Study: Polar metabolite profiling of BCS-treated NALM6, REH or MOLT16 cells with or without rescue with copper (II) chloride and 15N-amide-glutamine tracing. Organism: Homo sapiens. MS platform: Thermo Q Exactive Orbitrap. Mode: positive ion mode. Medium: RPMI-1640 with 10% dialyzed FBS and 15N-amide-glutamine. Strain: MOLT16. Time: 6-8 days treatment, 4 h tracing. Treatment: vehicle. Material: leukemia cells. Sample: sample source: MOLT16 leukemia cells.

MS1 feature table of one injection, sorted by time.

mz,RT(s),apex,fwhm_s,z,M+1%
180.972,782,1.2e5,24,-,-
536.008,785,8.6e4,27,-,-
339.054,786,1.2e5,15,-,-
253.103,788,3.2e5,34,-,-
988.703,788,7.7e4,15,-,-
586.993,791,2.7e5,20,1,30
563.975,791,1.6e5,23,1,29
231.097,791,9.8e4,8,-,-
380.081,792,8.3e5,15,1,14
345.044,792,5.9e5,15,1,14
545.966,792,5.4e5,18,1,26
184.944,792,1.3e5,32,-,-
386.071,792,1.3e5,14,-,-
317.049,792,1.2e5,17,-,-
482.114,792,1.0e5,15,-,-
327.033,792,8.9e4,14,-,-
358.076,792,7.7e4,15,-,-
401.010,794,5.7e5,15,1,13
407.019,794,1.6e5,18,-,-
567.945,794,1.4e5,20,1,30
562.992,794,1.2e5,18,-,-
347.071,795,9.6e5,15,1,12
152.057,797,1.1e5,79,-,-
368.081,797,1.0e5,21,-,-
286.055,797,9.2e4,18,-,-
369.052,799,3.4e5,14,1,13
373.036,799,1.0e5,20,-,-
513.120,800,8.2e4,17,-,-
520.105,802,4.6e5,18,1,23
161.129,802,2.8e5,21,-,-
144.102,803,1.4e5,23,-,-
542.086,803,9.8e4,15,-,-
525.084,805,7.7e4,24,-,-
366.065,808,8.3e5,18,1,13
371.021,808,5.1e5,17,1,12
393.003,808,1.5e5,17,-,-
331.028,808,1.4e5,18,-,-
348.055,809,1.8e5,17,-,-
370.036,809,7.5e4,17,-,-
249.108,817,1.1e5,11,-,-
231.097,817,8.9e4,14,-,-
710.074,822,1.0e5,70,-,-
234.982,823,2.5e5,15,-,-
172.982,823,1.0e5,26,-,-
256.964,823,7.9e4,15,-,-
621.440,828,7.9e4,8,-,-
369.052,831,1.1e5,14,-,-
347.071,832,4.1e5,15,1,16
710.217,832,9.6e4,44,-,-
360.032,835,9.7e5,14,1,16
367.133,835,7.6e5,14,1,15
304.065,835,6.7e5,12,1,12
276.070,835,2.6e5,12,-,-
388.021,835,2.2e5,15,-,-
286.055,835,1.7e5,14,-,-
212.056,835,1.7e5,14,-,-
258.060,835,1.3e5,14,-,-
366.039,837,6.7e5,15,1,13
665.127,837,5.4e5,11,1,24
194.045,837,2.3e5,14,-,-
474.085,837,1.6e5,57,-,-
382.013,837,1.0e5,14,-,-
385.071,837,8.8e4,15,-,-
687.106,837,8.2e4,9,-,-
407.053,837,8.2e4,15,-,-
246.181,838,6.1e5,21,1,13
476.196,838,1.1e5,11,-,-
709.931,838,1.0e5,75,-,-
203.103,840,1.5e5,55,-,-
129.102,841,1.5e5,26,-,-
714.640,841,7.4e4,35,-,-
84.081,843,1.1e5,21,-,-
154.130,843,8.1e4,18,-,-
136.100,844,1.2e5,21,-,-
403.047,844,1.2e5,23,-,-
443.094,844,9.6e4,18,-,-
169.095,844,9.4e4,17,-,-
348.055,844,9.0e4,20,-,-
154.124,846,2.4e5,23,-,-
199.091,846,2.0e5,21,-,-
90.095,846,1.3e5,21,-,-
191.077,846,1.3e5,20,-,-
137.117,846,1.2e5,20,-,-
177.109,847,1.4e5,21,-,-
128.954,860,6.1e5,31,-,-
88.022,863,1.2e5,504,-,-
70.065,864,1.7e5,8,-,-
175.107,867,1.2e5,27,-,-
175.110,870,4.5e5,15,-,-
366.065,870,2.5e5,18,1,16
371.020,870,1.5e5,18,-,-
175.132,872,1.3e5,20,-,-
157.109,872,1.2e5,15,-,-
75.075,872,1.0e5,6,-,-
175.105,872,7.9e4,33,-,-
230.175,872,7.4e4,434,-,-
175.111,873,5.8e5,15,-,-
185.118,873,1.7e5,12,-,-
175.059,873,8.2e4,18,-,-
158.093,875,9.2e5,26,1,9
